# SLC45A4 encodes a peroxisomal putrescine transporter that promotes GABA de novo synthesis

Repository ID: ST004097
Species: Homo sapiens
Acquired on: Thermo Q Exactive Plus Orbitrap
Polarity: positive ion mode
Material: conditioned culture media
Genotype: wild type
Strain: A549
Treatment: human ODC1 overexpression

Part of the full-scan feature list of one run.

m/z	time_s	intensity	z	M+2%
363.163	383	4.6e4	-	-
150.190	383	5.3e4	-	-
377.214	383	4.2e4	-	-
181.170	384	1.2e5	-	-
265.177	384	1.3e5	-	-
135.176	384	1.3e5	-	-
138.066	384	3.9e4	-	-
275.110	384	1.5e5	-	-
239.947	384	8.3e4	-	-
146.109	384	4.5e4	-	-
105.027	385	7.0e4	-	-
98.072	386	6.5e4	-	-
224.881	386	8.2e4	-	-
578.905	387	6.4e4	-	-
205.143	387	4.2e4	-	-
231.084	388	1.8e5	-	-
569.937	388	1.1e5	-	-
552.910	388	9.4e4	-	-
184.889	389	1.7e5	-	-
155.081	390	4.8e4	-	-
203.976	391	5.0e4	-	-
195.114	391	4.9e4	-	-
161.165	391	4.6e4	-	-
203.934	393	8.5e4	-	-
230.140	393	3.9e4	-	-
419.275	394	1.4e5	-	-
401.207	394	8.8e4	-	-
258.033	394	4.4e4	-	-
176.029	395	7.0e4	-	-
114.055	396	4.9e4	-	-
147.171	396	4.0e4	-	-
216.022	396	4.2e4	-	-
100.051	399	5.8e4	-	-
174.128	399	3.9e4	-	-
107.967	400	2.0e5	-	-
291.972	400	4.3e4	-	-
135.048	400	4.1e4	-	-
205.143	400	4.0e4	-	-
144.102	401	8.9e4	-	-
202.001	401	4.8e4	-	-
119.086	401	4.8e4	-	-
121.071	401	7.8e4	-	-
247.885	401	5.8e4	-	-
606.370	402	5.2e4	-	-
176.997	402	1.2e5	-	-
141.983	402	4.6e4	-	-
111.017	403	4.7e4	-	-
157.974	403	9.2e4	-	-
650.396	403	3.8e4	-	-
185.021	404	5.9e4	-	-
268.175	404	4.1e4	-	-
200.201	404	3.9e4	-	-
206.067	404	3.9e4	-	-
124.097	405	4.3e4	-	-
202.994	406	1.2e5	-	-
139.988	406	1.2e5	-	-
225.072	406	1.0e5	-	-
145.134	406	5.3e4	-	-
562.343	406	4.4e4	-	-
204.994	407	4.2e4	-	-
474.291	407	4.4e4	-	-
150.106	407	4.4e4	-	-
166.051	408	7.7e4	-	-
76.076	408	4.7e4	-	-
146.093	408	1.1e5	-	-
96.056	408	4.8e4	-	-
573.935	409	8.0e4	-	-
214.988	409	1.4e5	-	-
100.087	409	1.1e5	-	-
184.046	409	8.7e4	-	-
588.959	409	7.9e4	-	-
191.091	409	4.5e4	-	-
119.086	410	4.2e4	-	-
127.123	410	9.3e4	-	-
226.165	410	4.6e4	-	-
157.170	411	8.9e4	-	-
182.032	411	1.6e5	-	-
200.034	411	4.9e4	-	-
163.907	411	4.1e4	-	-
242.053	412	4.1e4	-	-
206.078	412	6.6e4	-	-
196.154	412	4.0e4	-	-
264.253	412	4.0e4	-	-
198.149	412	3.9e4	-	-
584.356	412	3.9e4	-	-
145.097	412	4.4e4	-	-
85.040	412	4.4e4	-	-
176.092	413	7.1e4	-	-
592.390	413	4.3e4	-	-
183.062	413	4.1e4	-	-
392.288	413	3.9e4	-	-
158.165	413	9.1e4	-	-
256.024	413	4.5e4	-	-
75.092	413	4.2e4	-	-
245.234	413	4.0e4	-	-
315.123	414	1.1e5	-	-
199.039	414	7.8e4	-	-
244.264	414	4.3e4	-	-
222.170	414	3.9e4	-	-
156.088	414	1.9e5	-	-
200.005	414	1.4e5	-	-
160.181	414	1.0e5	-	-
146.222	414	4.4e4	-	-
99.045	414	4.0e4	-	-
167.049	415	9.5e4	-	-
158.013	415	6.1e4	-	-
139.050	415	2.1e5	-	-
218.034	415	5.2e4	-	-
164.029	415	1.4e5	-	-
208.118	415	4.0e4	-	-
142.134	416	7.1e4	-	-
298.150	416	4.0e4	-	-
153.200	416	3.9e4	-	-
224.121	416	3.9e4	-	-
650.396	416	3.9e4	-	-
262.113	416	4.7e4	-	-
179.118	417	4.1e4	-	-
206.129	417	4.0e4	-	-
230.175	417	3.9e4	-	-
74.061	417	1.4e5	-	-
182.102	417	1.0e5	-	-
168.077	417	4.3e4	-	-
165.076	418	4.9e4	-	-
141.066	418	6.3e4	-	-
250.995	418	6.1e4	-	-
245.113	418	6.1e4	-	-
570.940	418	4.4e4	-	-
222.149	418	3.9e4	-	-
198.185	419	4.5e4	-	-
578.906	419	1.7e5	-	-
535.883	419	6.1e4	-	-
182.139	419	5.4e4	-	-
194.147	419	4.9e4	-	-
573.911	419	4.7e4	-	-
614.939	419	4.6e4	-	-
392.264	420	5.4e4	-	-
227.991	420	4.7e4	-	-
210.019	420	4.5e4	-	-
128.071	420	5.0e4	-	-
126.066	420	4.1e4	-	-
185.081	420	3.9e4	-	-
200.201	420	4.0e4	-	-
141.102	421	4.7e4	-	-
89.054	422	6.0e4	-	-
160.097	422	5.0e4	-	-
292.987	422	4.4e4	-	-
322.186	422	3.8e4	-	-
406.280	423	6.7e4	-	-
385.210	423	4.3e4	-	-
198.149	423	4.2e4	-	-
197.090	424	6.7e4	-	-
185.129	424	4.1e4	-	-
220.118	425	4.1e4	-	-
196.154	425	3.8e4	-	-
254.005	427	1.8e5	-	-
130.061	427	1.1e5	-	-
180.049	427	6.2e4	-	-
208.935	427	4.8e4	-	-
459.304	427	4.3e4	-	-
163.983	428	5.6e4	-	-
178.022	428	5.3e4	-	-
193.002	429	6.7e4	-	-
221.078	429	4.2e4	-	-
149.060	429	1.7e5	-	-
234.170	429	1.2e5	-	-
347.094	430	1.8e5	-	-
76.040	430	8.3e4	-	-
391.058	430	4.6e4	-	-
90.056	430	2.2e5	-	-
369.076	430	8.6e4	-	-
116.046	430	5.2e4	-	-
168.946	431	3.9e4	-	-
232.023	432	5.9e4	-	-
123.085	432	4.4e4	-	-
113.035	432	4.3e4	-	-
284.134	432	3.9e4	-	-
100.051	433	4.1e4	-	-
269.016	434	1.5e5	-	-
214.983	434	4.0e4	-	-
244.094	435	1.5e5	-	-
226.034	435	4.5e4	-	-
197.968	435	5.1e4	-	-
301.056	435	4.1e4	-	-
138.030	436	4.2e4	-	-
249.050	436	1.3e5	-	-
158.067	436	4.1e4	-	-
360.150	438	1.6e5	-	-
247.034	438	8.5e4	-	-
385.090	438	7.2e4	-	-
242.078	439	1.8e5	-	-
264.060	439	7.4e4	-	-
306.011	439	3.8e4	-	-
217.106	440	1.1e5	-	-
222.170	442	4.0e4	-	-
276.018	444	4.7e4	-	-
205.143	445	4.5e4	-	-
225.052	445	1.5e5	-	-
104.071	446	2.1e5	-	-
92.037	446	8.7e4	-	-
350.045	446	6.7e4	-	-
174.128	446	3.9e4	-	-
362.225	446	2.0e5	1	-
420.279	446	7.5e4	-	-
230.140	446	4.5e4	-	-
123.081	446	4.0e4	-	-
330.958	447	5.4e4	-	-
628.382	447	5.3e4	-	-
327.141	447	4.6e4	-	-
322.186	447	4.5e4	-	-
181.133	447	4.5e4	-	-
430.265	447	4.4e4	-	-
191.091	447	4.1e4	-	-
198.149	447	4.0e4	-	-
108.084	447	9.5e4	-	-
172.133	447	3.9e4	-	-
156.077	448	5.2e4	-	-
109.102	448	5.1e4	-	-
132.057	448	4.6e4	-	-
394.353	448	3.9e4	-	-
392.287	448	5.2e4	-	-
438.379	448	4.9e4	-	-
100.051	448	4.0e4	-	-
539.172	449	6.8e4	-	-
415.277	449	5.5e4	-	-
205.143	449	5.1e4	-	-
496.303	449	4.9e4	-	-
214.144	449	4.1e4	-	-
110.109	449	1.3e5	-	-
217.106	449	9.7e4	-	-
331.092	449	7.5e4	-	-
129.066	449	6.0e4	-	-
108.096	449	5.7e4	-	-
524.161	449	5.6e4	-	-
354.264	449	5.1e4	-	-
496.114	449	4.9e4	-	-
360.223	449	4.6e4	-	-
561.154	449	4.6e4	-	-
213.153	449	4.6e4	-	-
326.217	449	4.4e4	-	-
188.035	449	1.7e5	-	-
288.290	449	1.7e5	-	-
354.113	449	1.6e5	-	-
401.207	449	1.4e5	-	-
131.047	449	1.2e5	-	-
207.014	449	1.1e5	-	-
217.106	449	1.0e5	-	-
477.161	449	5.5e4	-	-
650.395	449	5.3e4	-	-
380.254	449	5.2e4	-	-
252.189	449	4.7e4	-	-
173.129	449	4.6e4	-	-
227.089	449	4.4e4	-	-
167.118	449	4.4e4	-	-
430.265	449	4.3e4	-	-
76.076	449	4.1e4	-	-
393.103	450	5.8e4	-	-
153.102	450	5.3e4	-	-
164.079	450	4.9e4	-	-
437.291	450	4.9e4	-	-
126.055	450	4.0e4	-	-
132.054	450	2.0e5	-	-
145.061	450	4.2e4	-	-
274.274	450	6.3e4	-	-
203.091	450	4.9e4	-	-
207.123	450	4.2e4	-	-
188.092	451	5.0e4	-	-
82.053	451	4.9e4	-	-
507.291	451	4.1e4	-	-
252.095	451	1.2e5	-	-
102.075	451	1.0e5	-	-
459.017	451	1.0e5	-	-
237.196	451	8.2e4	-	-
371.047	451	7.2e4	-	-
335.181	451	6.8e4	-	-
546.143	451	4.4e4	-	-
139.050	451	1.2e5	-	-
527.143	451	1.1e5	-	-
505.161	451	1.1e5	-	-
252.171	451	1.0e5	-	-
293.145	451	9.6e4	-	-
399.178	451	8.5e4	-	-
181.139	451	5.5e4	-	-
213.022	451	4.7e4	-	-
517.190	451	4.7e4	-	-
208.133	451	4.1e4	-	-
298.150	451	4.0e4	-	-
205.130	452	1.6e5	-	-
249.073	452	5.7e4	-	-
244.264	452	4.6e4	-	-
350.326	452	4.5e4	-	-
392.264	452	4.4e4	-	-
353.074	452	4.2e4	-	-
222.005	452	4.2e4	-	-
521.125	452	4.0e4	-	-
245.044	452	3.9e4	-	-
150.084	452	4.8e4	-	-
72.081	452	4.3e4	-	-
170.056	452	9.8e4	-	-
116.082	452	7.3e4	-	-
379.031	452	7.0e4	-	-
328.063	452	5.4e4	-	-
540.330	452	5.3e4	-	-
222.113	452	5.0e4	-	-
256.263	452	4.7e4	-	-
146.118	453	1.2e5	-	-
140.057	453	5.6e4	-	-
502.179	453	5.3e4	-	-
123.081	453	4.9e4	-	-
179.118	453	4.5e4	-	-
338.113	453	4.4e4	-	-
376.095	453	4.1e4	-	-
194.154	453	5.6e4	-	-
518.096	453	4.2e4	-	-
437.035	454	1.7e5	-	-
325.197	454	6.3e4	-	-
273.043	454	6.0e4	-	-
438.379	454	4.0e4	-	-
138.066	454	3.9e4	-	-
126.055	454	3.9e4	-	-
290.965	454	1.9e5	-	-
378.092	454	8.3e4	-	-
187.030	454	7.4e4	-	-
156.077	454	4.4e4	-	-
369.223	454	4.2e4	-	-
113.035	454	4.0e4	-	-
261.131	454	4.0e4	-	-
217.106	455	1.1e5	-	-
185.165	455	5.7e4	-	-
130.098	455	9.5e4	-	-
100.040	455	4.1e4	-	-
253.044	455	9.9e4	-	-
229.202	456	4.9e4	-	-
276.018	456	4.2e4	-	-
185.081	456	4.5e4	-	-
222.170	456	3.8e4	-	-
94.066	456	3.8e4	-	-
224.186	457	5.0e4	-	-
147.132	457	1.5e5	-	-
393.265	457	4.5e4	-	-
459.304	457	4.1e4	-	-
145.134	457	3.8e4	-	-
124.097	457	4.0e4	-	-
119.086	458	5.8e4	-	-
195.114	458	8.4e4	-	-
628.382	458	4.3e4	-	-
437.290	458	4.6e4	-	-
354.264	458	3.9e4	-	-
172.133	459	3.8e4	-	-
139.050	460	1.3e5	-	-
217.107	462	9.6e4	-	-
157.050	462	5.2e4	-	-
310.222	462	4.8e4	-	-
330.958	462	4.6e4	-	-
392.287	462	4.4e4	-	-
196.154	462	4.0e4	-	-
438.379	463	4.2e4	-	-
393.265	463	3.9e4	-	-
302.196	463	3.9e4	-	-
81.045	463	1.5e5	-	-
225.148	463	6.1e4	-	-
150.014	464	7.0e4	-	-
200.201	465	4.0e4	-	-
168.077	466	5.8e4	-	-
88.040	466	9.1e4	-	-
217.106	466	9.1e4	-	-
345.076	467	4.6e4	-	-
160.133	467	4.4e4	-	-
203.092	467	4.2e4	-	-
184.133	468	3.9e4	-	-
217.106	469	1.0e5	-	-
185.129	470	4.3e4	-	-
134.064	470	1.7e5	-	-
437.291	471	4.5e4	-	-
279.074	471	3.9e4	-	-
650.396	473	4.1e4	-	-
116.035	473	1.0e5	-	-
276.950	473	5.5e4	-	-
354.264	474	4.2e4	-	-
402.117	474	4.2e4	-	-
217.106	476	9.4e4	-	-
182.978	478	2.2e5	-	-
230.989	478	1.2e5	-	-
258.110	478	9.1e4	-	-
301.056	478	4.0e4	-	-
217.106	481	1.0e5	-	-
166.098	481	4.8e4	-	-
226.034	484	5.3e4	-	-
338.108	484	4.6e4	-	-
254.005	485	1.8e5	-	-
197.968	485	5.9e4	-	-
192.138	485	3.8e4	-	-
182.123	485	1.4e5	-	-
249.050	485	1.2e5	-	-
227.068	485	1.2e5	-	-
204.106	486	5.0e4	-	-
165.097	487	4.5e4	-	-
160.062	487	4.0e4	-	-
217.107	488	9.4e4	-	-
269.016	490	1.4e5	-	-
264.060	490	6.9e4	-	-
